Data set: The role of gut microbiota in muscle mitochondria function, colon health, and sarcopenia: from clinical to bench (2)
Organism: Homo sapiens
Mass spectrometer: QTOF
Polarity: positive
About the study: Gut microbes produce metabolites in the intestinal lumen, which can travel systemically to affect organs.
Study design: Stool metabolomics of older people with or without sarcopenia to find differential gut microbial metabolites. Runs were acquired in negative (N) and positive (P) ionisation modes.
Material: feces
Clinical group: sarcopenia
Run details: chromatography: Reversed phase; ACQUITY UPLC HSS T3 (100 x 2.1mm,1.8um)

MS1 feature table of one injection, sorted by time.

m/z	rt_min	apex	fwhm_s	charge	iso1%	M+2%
130.159	0.15	3.3e2	33	-	-	-
959.959	0.17	2.7e2	11	-	-	-
694.138	0.26	3.2e2	12	-	-	-
925.012	0.27	3.0e2	3	-	-	-
925.011	0.34	2.5e2	4	-	-	-
959.961	0.37	2.9e2	9	-	-	-
158.963	0.41	3.6e2	6	-	-	-
925.012	0.47	2.3e2	3	-	-	-
959.959	0.55	3.8e2	12	-	-	-
158.964	0.58	4.2e2	7	-	-	-
694.138	0.59	2.6e2	4	-	-	-
925.012	0.66	2.7e2	8	-	-	-
584.968	0.68	1.2e3	2	-	-	-
264.976	0.68	7.3e2	2	-	-	-
263.979	0.68	7.1e2	2	-	-	-
493.012	0.68	6.5e2	2	-	-	-
226.132	0.68	4.6e2	3	-	-	-
145.170	0.68	3.3e2	3	-	-	-
600.942	0.69	8.9e2	2	-	-	-
590.989	0.69	8.6e2	2	-	-	-
327.904	0.69	8.0e2	2	-	-	-
139.915	0.69	7.1e2	3	-	-	-
351.001	0.69	5.9e2	2	-	-	-
285.893	0.69	5.3e2	2	-	-	-
606.963	0.70	1.2e3	2	-	-	-
546.954	0.70	1.2e3	2	-	-	-
138.939	0.70	1.1e3	2	-	-	-
622.935	0.70	1.1e3	2	-	-	-
120.966	0.70	1.1e3	3	-	-	-
530.980	0.70	9.0e2	2	-	-	-
688.964	0.70	8.4e2	2	-	-	-
302.945	0.70	6.8e2	2	-	-	-
318.918	0.70	4.7e2	2	-	-	-
220.942	0.70	4.6e2	2	-	-	-
112.896	0.70	3.3e2	6	-	-	-
398.923	0.71	1.1e3	2	-	-	-
234.917	0.71	5.9e2	2	-	-	-
207.050	0.72	5.0e2	3	-	-	-
95.061	0.76	5.9e2	3	-	-	-
200.068	0.77	9.8e2	1	-	-	-
210.157	0.77	6.5e2	3	-	-	-
226.132	0.77	6.9e2	3	-	-	-
344.979	0.77	6.3e2	2	-	-	-
360.955	0.78	1.2e3	2	-	-	-
325.200	0.78	9.4e2	3	-	-	-
329.147	0.79	1.2e3	3	-	-	-
300.945	0.79	8.4e2	2	-	-	-
316.920	0.79	5.6e2	2	-	-	-
218.943	0.79	5.6e2	2	-	-	-
193.998	0.80	1.0e3	2	-	-	-
125.001	0.80	4.6e2	2	-	-	-
138.939	0.80	3.7e2	2	-	-	-
334.182	0.80	3.0e2	2	-	-	-
152.022	0.81	1.3e3	3	-	-	-
178.024	0.81	1.2e3	2	-	-	-
168.100	0.81	9.9e2	2	-	-	-
109.026	0.81	3.6e2	2	-	-	-
341.147	0.82	1.1e3	2	-	-	-
162.050	0.82	9.0e2	2	-	-	-
108.082	0.82	7.1e2	3	-	-	-
107.126	0.82	6.2e2	3	-	-	-
116.107	0.82	5.8e2	3	-	-	-
176.165	0.82	5.6e2	3	-	-	-
131.118	0.82	1.3e3	4	-	-	-
260.197	0.82	1.2e3	2	-	-	-
310.241	0.82	1.1e3	2	-	-	-
150.092	0.82	3.6e2	2	-	-	-
315.202	0.83	1.2e3	2	-	-	-
56.050	0.83	1.1e3	2	-	-	-
83.050	0.83	9.8e2	3	-	-	-
116.070	0.83	8.1e2	3	-	-	-
141.066	0.83	7.2e2	2	-	-	-
273.194	0.83	6.9e2	2	-	-	-
70.066	0.83	5.5e2	2	-	-	-
110.061	0.83	5.4e2	2	-	-	-
162.112	0.83	5.4e2	3	-	-	-
263.172	0.83	5.3e2	2	-	-	-
123.055	0.83	3.9e2	3	-	-	-
130.087	0.84	1.2e3	2	-	-	-
360.249	0.84	1.2e3	2	-	-	-
194.118	0.84	8.7e2	3	-	-	-
246.109	0.85	9.1e2	2	-	-	-
176.128	0.85	5.0e2	2	-	-	-
203.141	0.85	3.8e2	2	-	-	-
103.039	0.85	3.3e2	3	-	-	-
168.113	0.86	1.1e3	2	-	-	-
125.107	0.86	6.2e2	3	-	-	-
307.014	0.89	1.0e3	3	-	-	-
116.977	0.89	9.5e2	5	-	-	-
73.975	0.89	8.8e2	5	-	-	-
227.007	0.89	6.3e2	2	-	-	-
130.513	0.89	5.9e2	5	-	-	-
226.011	0.89	5.5e2	3	-	-	-
75.982	0.89	5.4e2	4	-	-	-
91.505	0.89	4.5e2	5	-	-	-
102.000	0.89	4.4e2	3	-	-	-
245.013	0.89	4.0e2	4	-	-	-
404.992	0.89	3.8e2	2	-	-	-
322.989	0.90	9.2e2	3	-	-	-
145.144	0.90	8.8e2	2	-	-	-
